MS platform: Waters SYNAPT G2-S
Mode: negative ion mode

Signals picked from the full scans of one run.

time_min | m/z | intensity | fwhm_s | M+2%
13.31 | 567.020 | 3.9e2 | 17 | -
13.31 | 393.063 | 3.7e2 | 6 | -
13.31 | 149.994 | 3.7e2 | 5 | -
13.31 | 283.987 | 3.7e2 | 5 | -
13.31 | 266.150 | 3.6e2 | 27 | -
13.31 | 135.045 | 3.4e2 | 8 | -
13.31 | 204.029 | 2.7e2 | 7 | -
13.31 | 282.970 | 1.7e2 | 9 | -
13.33 | 599.319 | 4.0e2 | 4 | -
13.34 | 180.973 | 2.1e3 | 3 | -
13.34 | 228.980 | 2.7e2 | 13 | -
13.34 | 433.237 | 2.6e2 | 7 | -
13.39 | 322.887 | 2.1e3 | 4 | -
13.39 | 232.890 | 8.3e2 | 4 | -
13.39 | 276.882 | 7.9e2 | 5 | -
13.39 | 212.983 | 5.5e2 | 20 | -
13.39 | 242.942 | 2.6e2 | 16 | -
13.41 | 146.961 | 1.3e3 | 16 | -
13.41 | 320.885 | 4.7e2 | 11 | -
13.41 | 102.970 | 2.4e2 | 14 | -
13.42 | 500.224 | 3.9e2 | 5 | -
13.44 | 955.455 | 6.2e2 | 7 | -
13.44 | 342.941 | 2.6e2 | 8 | -
13.47 | 116.928 | 7.4e2 | 7 | -
13.47 | 525.035 | 4.6e2 | 6 | -
13.47 | 200.881 | 3.3e2 | 5 | -
13.47 | 294.884 | 2.7e2 | 12 | -
13.49 | 258.991 | 1.8e3 | 10 | -
13.49 | 280.972 | 3.1e2 | 6 | -
13.51 | 422.982 | 4.8e2 | 8 | -
13.51 | 551.047 | 4.4e2 | 6 | -
13.51 | 121.029 | 2.9e2 | 7 | -
13.51 | 555.045 | 2.6e2 | 4 | -
13.51 | 199.006 | 2.0e2 | 6 | -
13.51 | 120.937 | 1.9e2 | 8 | -
13.53 | 199.996 | 2.8e3 | 8 | -
13.53 | 321.043 | 1.2e3 | 7 | -
13.53 | 353.033 | 3.7e2 | 9 | -
13.53 | 337.037 | 2.7e2 | 7 | -
13.53 | 215.001 | 2.1e2 | 7 | -
13.53 | 173.996 | 1.8e2 | 16 | -
13.54 | 401.000 | 4.4e2 | 6 | -
13.54 | 200.994 | 3.3e2 | 4 | -
13.57 | 164.926 | 5.9e2 | 12 | -
13.57 | 162.839 | 4.7e2 | 5 | -
13.57 | 207.994 | 3.3e2 | 8 | -
13.57 | 631.184 | 2.3e2 | 7 | -
13.57 | 479.964 | 2.2e2 | 7 | -
13.59 | 160.841 | 5.7e2 | 6 | -
13.59 | 310.858 | 4.8e2 | 6 | -
13.59 | 208.897 | 2.7e2 | 7 | -
13.59 | 450.842 | 2.0e2 | 28 | -
13.61 | 411.977 | 1.1e3 | 23 | -
13.61 | 180.899 | 2.7e2 | 15 | -
13.61 | 184.919 | 2.3e2 | 7 | -
13.61 | 136.909 | 2.2e2 | 8 | -
13.62 | 320.885 | 1.6e3 | 17 | -
13.62 | 182.920 | 5.7e2 | 14 | -
13.62 | 324.863 | 5.1e2 | 8 | -
13.62 | 296.616 | 4.1e2 | 9 | -
13.62 | 166.909 | 3.9e2 | 19 | -
13.62 | 530.071 | 2.3e2 | 8 | -
13.62 | 388.872 | 1.7e2 | 9 | -
13.64 | 180.923 | 8.1e2 | 11 | -
13.64 | 230.977 | 5.2e2 | 10 | -
13.64 | 358.914 | 1.7e2 | 18 | -
13.66 | 102.948 | 1.4e3 | 19 | -
13.66 | 228.978 | 8.9e2 | 15 | -
13.66 | 466.818 | 5.8e2 | 9 | -
13.66 | 338.859 | 3.6e2 | 18 | -
13.66 | 343.914 | 3.6e2 | 33 | -
13.66 | 296.846 | 3.0e2 | 5 | -
13.66 | 412.983 | 2.9e2 | 13 | -
13.66 | 308.862 | 2.3e2 | 15 | -
13.66 | 189.931 | 2.0e2 | 11 | -
13.67 | 190.928 | 2.6e3 | 17 | -
13.67 | 466.814 | 4.3e2 | 6 | -
13.67 | 171.957 | 2.3e2 | 15 | -
13.67 | 440.759 | 2.3e2 | 4 | -
13.69 | 146.938 | 1.9e3 | 21 | -
13.69 | 340.835 | 9.7e2 | 17 | -
13.69 | 294.830 | 4.0e2 | 11 | -
13.69 | 303.862 | 3.1e2 | 13 | -
13.69 | 288.884 | 2.8e2 | 11 | -
13.69 | 148.899 | 2.6e2 | 10 | -
13.69 | 486.765 | 1.8e2 | 14 | -
13.69 | 292.869 | 1.8e2 | 10 | -
13.71 | 276.896 | 6.4e2 | 9 | -
13.71 | 476.775 | 3.2e2 | 12 | -
13.71 | 218.868 | 2.9e2 | 17 | -
13.71 | 184.965 | 2.9e2 | 14 | -
13.71 | 144.943 | 2.4e2 | 9 | -
13.71 | 130.042 | 2.3e2 | 7 | -
13.71 | 196.921 | 2.3e2 | 15 | -
13.71 | 492.772 | 2.1e2 | 10 | -
13.71 | 180.973 | 2.1e2 | 24 | -
13.73 | 336.858 | 1.5e3 | 15 | -
13.73 | 262.857 | 6.0e2 | 15 | -
13.73 | 240.909 | 5.8e2 | 7 | -
13.73 | 278.853 | 5.6e2 | 13 | -
